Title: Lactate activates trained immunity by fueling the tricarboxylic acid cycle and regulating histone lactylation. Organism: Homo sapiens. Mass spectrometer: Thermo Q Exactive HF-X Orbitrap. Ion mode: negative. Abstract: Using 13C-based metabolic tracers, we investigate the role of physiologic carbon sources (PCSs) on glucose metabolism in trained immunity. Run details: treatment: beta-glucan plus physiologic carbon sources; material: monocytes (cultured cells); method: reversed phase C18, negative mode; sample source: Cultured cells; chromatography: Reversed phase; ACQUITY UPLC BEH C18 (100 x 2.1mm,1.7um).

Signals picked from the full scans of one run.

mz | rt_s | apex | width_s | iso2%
389.2097 | 460 | 1.1e4 | 3 | -
299.0436 | 460 | 1.0e4 | 3 | -
355.1873 | 460 | 1.7e5 | 4 | -
110.9758 | 460 | 1.3e5 | 43 | -
292.1916 | 460 | 8.5e4 | 4 | -
84.5508 | 460 | 2.7e4 | 4 | -
586.3751 | 460 | 2.3e4 | 5 | -
382.2233 | 460 | 1.5e4 | 4 | -
453.2854 | 460 | 1.4e4 | 4 | -
343.2123 | 460 | 1.4e4 | 4 | -
406.1844 | 460 | 1.3e4 | 4 | -
82.0436 | 460 | 9.8e3 | 4 | -
215.1651 | 461 | 2.3e4 | 4 | -
295.1827 | 461 | 1.1e4 | 10 | -
223.0282 | 461 | 2.3e5 | 2 | 9
270.2072 | 461 | 5.4e4 | 4 | -
393.2281 | 461 | 1.1e4 | 5 | -
201.1496 | 462 | 1.7e4 | 7 | -
249.1494 | 462 | 1.5e4 | 4 | -
220.1468 | 462 | 1.3e4 | 4 | -
574.2788 | 462 | 1.0e4 | 6 | -
240.0591 | 462 | 1.0e5 | 4 | 7
257.1756 | 462 | 2.3e4 | 4 | -
224.0278 | 463 | 3.7e4 | 4 | -
333.2069 | 463 | 1.4e4 | 10 | -
213.1496 | 463 | 2.0e5 | 4 | -
624.2975 | 463 | 1.2e4 | 3 | -
281.1366 | 463 | 1.0e4 | 2 | -
267.1136 | 464 | 1.1e4 | 3 | -
105.0193 | 465 | 1.8e4 | 187 | -
329.2332 | 465 | 3.0e4 | 4 | -
157.1235 | 466 | 3.8e4 | 4 | -
355.2487 | 466 | 2.6e4 | 7 | -
321.0767 | 466 | 1.1e4 | 5 | -
100.9336 | 467 | 5.7e4 | 22 | -
421.2205 | 468 | 2.7e4 | 5 | -
145.0507 | 468 | 2.6e4 | 42 | -
416.2288 | 468 | 3.2e4 | 4 | -
297.0469 | 468 | 2.3e4 | 3 | -
237.1494 | 468 | 2.1e4 | 3 | -
389.2098 | 468 | 2.0e4 | 5 | 30
440.2286 | 468 | 1.7e4 | 6 | -
489.2075 | 468 | 1.1e4 | 5 | -
129.9758 | 469 | 8.0e4 | 6 | -
271.1912 | 470 | 2.7e4 | 3 | -
200.0120 | 470 | 8.2e4 | 3 | 29
331.2490 | 470 | 1.2e4 | 3 | -
425.1028 | 472 | 5.7e4 | 4 | -
277.1442 | 472 | 2.8e4 | 4 | -
199.1340 | 472 | 2.6e4 | 3 | -
146.9661 | 472 | 1.0e5 | 5 | -
239.1651 | 473 | 1.0e4 | 4 | -
146.9661 | 475 | 1.2e5 | 4 | -
116.0717 | 475 | 4.2e4 | 287 | -
110.9758 | 475 | 1.2e5 | 14 | -
355.2488 | 475 | 2.7e4 | 3 | -
94.9251 | 475 | 2.1e4 | 71 | -
283.1912 | 475 | 1.1e4 | 4 | -
298.9347 | 475 | 1.1e4 | 55 | -
287.2225 | 475 | 1.8e4 | 4 | -
173.9575 | 475 | 1.6e4 | 63 | -
151.0613 | 475 | 1.2e4 | 52 | -
416.2289 | 475 | 1.1e4 | 3 | -
353.2333 | 476 | 2.5e5 | 3 | -
102.9568 | 476 | 1.4e5 | 68 | -
75.0087 | 476 | 8.9e4 | 135 | -
218.9633 | 476 | 1.8e4 | 47 | -
151.0262 | 476 | 1.8e4 | 7 | -
132.8679 | 476 | 1.5e4 | 57 | -
514.2836 | 477 | 3.8e4 | 3 | -
258.1166 | 477 | 1.9e4 | 3 | -
235.0830 | 477 | 1.3e4 | 4 | -
333.2070 | 477 | 1.1e4 | 4 | -
377.2333 | 478 | 1.4e5 | 4 | -
146.9661 | 478 | 1.1e5 | 4 | -
379.2488 | 478 | 2.9e4 | 5 | -
305.1756 | 479 | 2.5e4 | 3 | -
301.1208 | 479 | 1.7e4 | 3 | -
146.9661 | 480 | 1.1e5 | 3 | -
277.1442 | 481 | 1.4e4 | 3 | -
129.9759 | 481 | 9.4e4 | 15 | -
459.2021 | 481 | 2.2e4 | 3 | -
187.9732 | 481 | 1.3e4 | 58 | -
379.2782 | 481 | 9.8e3 | 9 | -
134.0473 | 481 | 5.0e4 | 37 | -
355.2489 | 481 | 1.7e4 | 3 | -
299.0262 | 482 | 1.3e4 | 4 | -
243.1963 | 483 | 2.7e4 | 7 | -
283.1102 | 484 | 3.0e4 | 3 | -
146.9661 | 484 | 1.0e5 | 5 | -
154.9475 | 484 | 5.2e4 | 70 | -
359.2226 | 484 | 3.2e4 | 9 | -
447.1340 | 484 | 3.2e4 | 4 | -
99.0064 | 484 | 2.8e4 | 89 | -
277.1806 | 484 | 2.2e4 | 3 | -
129.0194 | 484 | 1.6e4 | 44 | -
309.2069 | 485 | 4.7e4 | 6 | -
311.2227 | 486 | 2.5e5 | 4 | -
379.2100 | 486 | 1.6e4 | 4 | -
168.9631 | 487 | 1.7e4 | 54 | -
379.2784 | 487 | 1.2e4 | 8 | -
394.8906 | 488 | 1.4e4 | 68 | -
179.1078 | 488 | 1.2e4 | 4 | -
110.9758 | 488 | 1.3e5 | 7 | -
146.9661 | 488 | 9.4e4 | 3 | -
129.9758 | 488 | 8.1e4 | 5 | -
379.2488 | 488 | 2.8e4 | 5 | -
174.0020 | 489 | 1.4e4 | 67 | -
366.9223 | 489 | 1.1e4 | 54 | -
186.9736 | 489 | 1.1e5 | 61 | -
249.1494 | 489 | 3.7e4 | 4 | -
153.0033 | 489 | 2.8e4 | 120 | -
186.9295 | 489 | 1.7e4 | 89 | -
146.9661 | 490 | 1.0e5 | 3 | -
172.9580 | 490 | 1.5e5 | 64 | -
254.9262 | 490 | 1.3e4 | 74 | -
330.0149 | 490 | 7.2e4 | 3 | 26
349.2020 | 490 | 1.1e4 | 3 | -
194.0822 | 491 | 1.1e5 | 3 | -
145.0507 | 491 | 2.4e4 | 3 | -
353.2332 | 492 | 2.1e4 | 4 | -
241.1808 | 492 | 2.2e4 | 4 | -
200.9892 | 492 | 2.2e4 | 67 | -
407.2469 | 492 | 1.6e4 | 27 | -
170.9444 | 492 | 1.4e4 | 80 | -
215.1651 | 493 | 1.9e5 | 4 | -
323.2227 | 493 | 2.4e4 | 4 | -
283.1524 | 493 | 1.7e4 | 4 | -
269.1309 | 494 | 2.2e5 | 4 | -
309.2070 | 494 | 1.5e5 | 7 | -
146.9661 | 494 | 8.5e4 | 6 | -
315.1365 | 494 | 2.3e4 | 4 | -
244.1374 | 494 | 1.4e4 | 4 | -
337.1184 | 494 | 1.3e4 | 4 | -
397.2179 | 494 | 1.3e4 | 20 | -
283.1912 | 494 | 1.3e4 | 5 | -
110.9758 | 494 | 1.4e5 | 10 | -
459.2021 | 495 | 5.1e4 | 4 | -
449.1733 | 495 | 4.4e4 | 3 | 27
335.1498 | 495 | 1.3e4 | 4 | -
379.2776 | 496 | 1.5e4 | 3 | -
195.1390 | 496 | 1.3e4 | 3 | -
285.2068 | 496 | 4.8e4 | 4 | -
335.2226 | 497 | 5.5e4 | 4 | -
307.1524 | 497 | 1.8e4 | 3 | -
267.1136 | 497 | 2.9e4 | 5 | -
277.1806 | 497 | 2.1e4 | 4 | -
265.1806 | 498 | 3.0e4 | 3 | -
381.2650 | 498 | 1.9e4 | 4 | -
277.1442 | 498 | 1.6e4 | 4 | -
115.0208 | 498 | 1.4e4 | 59 | -
431.2202 | 499 | 1.5e4 | 3 | -
129.0194 | 499 | 1.3e4 | 5 | -
291.1599 | 499 | 3.4e4 | 10 | -
395.2438 | 499 | 3.4e4 | 3 | -
248.0798 | 500 | 2.3e4 | 9 | -
171.1392 | 501 | 1.6e4 | 4 | -
313.2383 | 501 | 2.6e5 | 4 | -
381.2252 | 501 | 1.1e4 | 4 | -
267.1962 | 502 | 5.7e4 | 3 | -
152.9783 | 502 | 3.5e4 | 90 | -
433.0846 | 502 | 2.9e4 | 4 | 37
443.1133 | 502 | 1.9e4 | 4 | -
397.1080 | 502 | 1.7e5 | 4 | 3
277.1442 | 503 | 3.4e4 | 4 | -
130.0874 | 504 | 6.1e4 | 31 | -
299.0262 | 504 | 1.1e4 | 3 | -
319.1913 | 505 | 4.7e4 | 6 | -
289.0867 | 505 | 2.0e4 | 4 | -
309.1528 | 506 | 3.8e4 | 4 | -
291.1963 | 506 | 2.1e4 | 3 | -
333.2069 | 506 | 1.3e4 | 5 | -
347.1839 | 506 | 7.7e4 | 3 | -
249.1494 | 506 | 6.0e4 | 3 | -
303.1964 | 506 | 3.8e4 | 7 | -
415.1711 | 506 | 3.0e4 | 3 | -
611.4729 | 506 | 1.9e4 | 4 | -
381.2654 | 506 | 1.4e4 | 3 | -
308.0993 | 506 | 9.9e3 | 3 | -
208.0978 | 506 | 1.4e4 | 5 | -
313.2383 | 507 | 1.9e5 | 3 | -
269.1309 | 508 | 1.7e4 | 4 | -
499.2844 | 508 | 1.2e4 | 3 | -
177.1649 | 508 | 1.0e4 | 3 | -
289.1476 | 509 | 1.0e4 | 2 | -
431.1838 | 509 | 6.7e4 | 3 | -
359.2226 | 509 | 5.4e4 | 6 | -
309.2069 | 509 | 4.6e4 | 6 | -
421.1550 | 509 | 3.9e4 | 3 | 33
330.1743 | 509 | 1.3e4 | 2 | -
448.1739 | 509 | 1.0e4 | 3 | -
371.0659 | 510 | 1.2e4 | 4 | -
379.2788 | 510 | 2.5e4 | 12 | -
337.2383 | 511 | 1.8e4 | 4 | -
348.1428 | 511 | 1.2e4 | 3 | -
331.1527 | 512 | 1.3e4 | 3 | -
377.2587 | 512 | 9.8e3 | 8 | -
253.0980 | 512 | 9.7e3 | 6 | -
172.9580 | 512 | 8.9e4 | 4 | -
265.1806 | 512 | 1.8e4 | 3 | -
450.9258 | 512 | 1.2e4 | 3 | -
232.9629 | 513 | 1.6e4 | 61 | -
459.2021 | 513 | 1.4e4 | 4 | -
278.1759 | 513 | 1.3e4 | 4 | -
449.1734 | 513 | 1.0e4 | 3 | -
345.2829 | 513 | 2.2e4 | 35 | -
305.1757 | 513 | 1.5e4 | 7 | -
377.2865 | 513 | 1.2e4 | 22 | -
241.1808 | 514 | 9.0e4 | 5 | -
361.2383 | 514 | 8.7e4 | 3 | -
269.2119 | 514 | 8.5e4 | 10 | -
377.2591 | 515 | 1.4e4 | 8 | -
315.1964 | 515 | 1.4e4 | 4 | -
130.0874 | 515 | 6.7e4 | 188 | -
307.1913 | 515 | 2.7e4 | 7 | -
318.9165 | 515 | 1.2e4 | 41 | -
297.0469 | 516 | 1.4e4 | 3 | -
314.0776 | 516 | 1.3e4 | 3 | -
313.0783 | 517 | 7.2e4 | 3 | -
91.0221 | 517 | 3.1e4 | 3 | -
315.0751 | 517 | 9.9e3 | 3 | -
277.1806 | 517 | 1.7e4 | 6 | -
267.1963 | 518 | 2.0e4 | 5 | -
229.1807 | 518 | 1.7e4 | 9 | -
233.1545 | 519 | 1.5e5 | 4 | -
243.1963 | 519 | 4.1e4 | 4 | -
299.2225 | 519 | 1.1e4 | 4 | -
309.2069 | 519 | 2.0e4 | 3 | -
427.2187 | 519 | 1.5e4 | 19 | -
332.2708 | 519 | 1.0e4 | 33 | -
311.2226 | 520 | 6.0e4 | 3 | -
361.1995 | 520 | 2.2e4 | 3 | -
315.2539 | 520 | 1.9e4 | 6 | -
238.9315 | 520 | 1.7e4 | 44 | -
285.2068 | 520 | 1.6e4 | 4 | -
429.1866 | 520 | 1.3e4 | 3 | -
294.9531 | 520 | 1.0e4 | 74 | -
281.2119 | 520 | 8.8e4 | 3 | -
335.2227 | 521 | 7.0e4 | 5 | -
88.0404 | 521 | 5.7e4 | 133 | -
134.0473 | 521 | 4.5e4 | 64 | -
145.0507 | 521 | 2.5e4 | 34 | -
363.2150 | 521 | 1.5e4 | 3 | -
635.2851 | 522 | 1.4e4 | 5 | -
241.1808 | 522 | 1.4e5 | 3 | -
361.2382 | 522 | 3.1e4 | 4 | -
377.2592 | 523 | 1.7e4 | 10 | -
177.1649 | 523 | 9.7e3 | 3 | -
197.1547 | 523 | 1.4e4 | 4 | -
279.1963 | 523 | 1.0e4 | 6 | -
247.1701 | 524 | 1.0e4 | 4 | -
300.9503 | 525 | 1.9e4 | 63 | -
250.9290 | 525 | 1.4e4 | 59 | -
210.9367 | 525 | 1.3e4 | 48 | -
324.2179 | 526 | 1.6e4 | 4 | -
271.2276 | 527 | 1.0e5 | 7 | -
337.2383 | 527 | 4.0e4 | 4 | -
305.2120 | 527 | 2.1e4 | 4 | -
264.1683 | 527 | 1.6e4 | 11 | -
368.9379 | 527 | 1.3e4 | 49 | -
363.2538 | 527 | 9.9e3 | 4 | -
315.2540 | 528 | 1.1e5 | 3 | -
223.0282 | 528 | 1.2e4 | 4 | -
501.2994 | 529 | 1.4e4 | 3 | -
385.1993 | 530 | 8.3e4 | 3 | -
453.1865 | 530 | 2.6e4 | 3 | -
79.3044 | 530 | 1.6e4 | 3 | -
375.1706 | 530 | 1.3e4 | 3 | -
649.4884 | 530 | 1.3e4 | 4 | -
353.1886 | 530 | 1.3e4 | 2 | -
361.2191 | 530 | 1.2e4 | 3 | -
521.1736 | 530 | 1.1e4 | 3 | -
377.2867 | 530 | 2.0e4 | 22 | -
335.2226 | 530 | 1.9e4 | 5 | -
541.2755 | 530 | 1.6e4 | 4 | -
361.1998 | 530 | 1.5e4 | 4 | -
402.1894 | 530 | 1.2e4 | 2 | -
625.4883 | 531 | 1.0e4 | 3 | -
300.2002 | 531 | 1.1e4 | 3 | -
501.1336 | 532 | 7.8e4 | 3 | 7
331.2674 | 532 | 4.5e4 | 42 | -
254.9167 | 532 | 1.8e4 | 87 | -
192.9706 | 532 | 1.8e4 | 70 | -
105.0193 | 532 | 1.4e4 | 7 | -
248.9602 | 533 | 8.5e4 | 25 | -
180.9731 | 533 | 7.6e4 | 63 | -
288.9527 | 533 | 6.8e4 | 50 | -
220.9654 | 533 | 6.7e4 | 57 | -
260.9577 | 533 | 5.0e4 | 64 | -
96.9601 | 533 | 4.7e4 | 87 | -
316.9477 | 533 | 4.1e4 | 25 | -
421.2796 | 533 | 3.9e4 | 23 | -
328.9453 | 533 | 3.8e4 | 49 | -
356.9403 | 533 | 3.2e4 | 25 | -
377.2590 | 533 | 2.6e4 | 16 | -
345.1683 | 533 | 1.9e4 | 6 | -
278.9239 | 533 | 1.8e4 | 67 | -
396.9328 | 533 | 1.7e4 | 27 | -
424.9275 | 533 | 1.6e4 | 19 | -
384.9350 | 533 | 1.2e4 | 20 | -
322.9042 | 533 | 1.0e4 | 27 | -
319.2277 | 533 | 7.8e4 | 3 | -
379.2787 | 533 | 4.9e4 | 16 | -
361.2382 | 533 | 1.8e4 | 4 | -
209.0666 | 533 | 1.6e4 | 154 | -
306.9188 | 533 | 1.2e4 | 6 | -
377.2539 | 533 | 1.0e4 | 8 | -
346.9115 | 533 | 9.9e3 | 14 | -
303.1963 | 534 | 1.2e4 | 4 | -
335.1837 | 534 | 1.5e4 | 3 | -
333.1352 | 535 | 7.5e4 | 3 | -
341.2121 | 535 | 4.2e4 | 3 | -
350.1254 | 535 | 2.1e4 | 4 | -
628.3267 | 535 | 2.0e4 | 4 | -
266.1474 | 535 | 1.9e4 | 3 | -
401.1224 | 535 | 1.7e4 | 3 | -
323.1064 | 535 | 1.4e4 | 3 | -
599.4712 | 535 | 1.1e4 | 3 | -
540.2718 | 535 | 4.9e4 | 4 | -
613.4464 | 536 | 5.4e4 | 3 | -
453.1842 | 536 | 2.4e4 | 4 | -
338.2381 | 536 | 2.3e4 | 4 | -
105.0193 | 536 | 1.4e4 | 6 | -
681.4353 | 536 | 1.3e4 | 3 | -
294.8828 | 536 | 1.1e4 | 4 | -
378.1509 | 536 | 1.0e4 | 5 | -
431.2024 | 536 | 1.7e5 | 4 | -
73.8082 | 536 | 1.1e5 | 4 | -
339.2347 | 536 | 1.0e5 | 4 | -
271.2276 | 536 | 8.7e4 | 4 | -
331.2044 | 536 | 8.0e4 | 4 | 31
353.1864 | 536 | 7.2e4 | 4 | 27
380.2051 | 536 | 5.2e4 | 4 | -
499.1893 | 536 | 4.9e4 | 4 | -
73.8089 | 536 | 3.2e4 | 4 | -
421.1736 | 536 | 2.3e4 | 4 | -
74.0591 | 536 | 2.1e4 | 4 | -
567.1774 | 536 | 1.5e4 | 4 | -
521.1709 | 536 | 1.5e4 | 4 | -
591.4625 | 536 | 1.1e4 | 3 | -
489.1607 | 536 | 1.0e4 | 4 | -
395.1526 | 536 | 1.0e4 | 3 | -
627.5037 | 537 | 8.6e4 | 4 | -
277.2169 | 537 | 1.6e4 | 4 | -
365.1404 | 538 | 2.6e4 | 5 | -
313.2383 | 538 | 2.4e4 | 4 | -
377.2862 | 538 | 2.2e4 | 16 | -
359.2225 | 538 | 1.5e4 | 7 | -
75.0087 | 538 | 8.0e4 | 19 | -
527.3149 | 539 | 1.1e4 | 3 | -
250.9290 | 539 | 1.0e4 | 7 | -
221.1546 | 539 | 1.1e5 | 4 | -
423.2601 | 539 | 1.3e4 | 11 | -
379.2774 | 540 | 5.6e4 | 25 | -
307.2277 | 540 | 3.9e4 | 4 | -
377.2611 | 540 | 2.6e4 | 5 | -
337.2382 | 540 | 1.6e4 | 5 | -
148.0439 | 540 | 1.2e4 | 58 | -
243.1963 | 541 | 2.8e5 | 4 | -
311.1837 | 541 | 2.4e4 | 4 | -
301.2171 | 541 | 2.1e4 | 4 | -
691.5394 | 541 | 1.1e5 | 8 | 10
575.4713 | 541 | 1.6e4 | 3 | -
645.5325 | 541 | 1.0e4 | 6 | -
241.1808 | 542 | 2.0e4 | 4 | -
396.9327 | 542 | 1.5e4 | 5 | -
331.2278 | 542 | 2.8e4 | 3 | -
377.2584 | 542 | 2.8e4 | 14 | -
105.0193 | 542 | 1.7e4 | 11 | -
420.2831 | 542 | 1.0e4 | 31 | -
321.2432 | 543 | 1.1e4 | 2 | -
247.1701 | 543 | 2.9e4 | 4 | -
250.1447 | 544 | 1.7e5 | 3 | -
501.1839 | 544 | 2.0e4 | 3 | -
281.2272 | 544 | 1.5e4 | 3 | -
386.2383 | 544 | 1.5e4 | 3 | -
569.1723 | 544 | 1.3e4 | 3 | -
479.2021 | 544 | 1.1e5 | 3 | 4
325.2172 | 544 | 9.7e4 | 3 | -
85.8084 | 544 | 9.2e4 | 3 | -
379.2043 | 544 | 6.7e4 | 4 | 33
401.1862 | 544 | 6.7e4 | 3 | 36
428.2052 | 544 | 6.5e4 | 3 | -
675.5049 | 544 | 5.8e4 | 3 | -
387.2344 | 544 | 5.2e4 | 3 | -
709.4469 | 544 | 4.5e4 | 3 | -
547.1888 | 544 | 3.5e4 | 3 | -
85.8093 | 544 | 2.6e4 | 3 | -
86.0593 | 544 | 2.2e4 | 3 | -
205.1234 | 544 | 1.7e4 | 4 | -
469.1737 | 544 | 1.7e4 | 3 | -
373.0451 | 544 | 1.3e4 | 4 | -
426.1500 | 544 | 1.3e4 | 2 | -
753.4825 | 544 | 1.0e4 | 3 | -
615.1787 | 544 | 1.0e4 | 3 | -
115.9207 | 545 | 2.3e5 | 55 | -
223.1703 | 545 | 1.9e5 | 3 | -
271.2276 | 546 | 9.8e4 | 3 | -
685.4472 | 546 | 5.9e4 | 3 | -
291.1964 | 546 | 5.5e4 | 10 | -
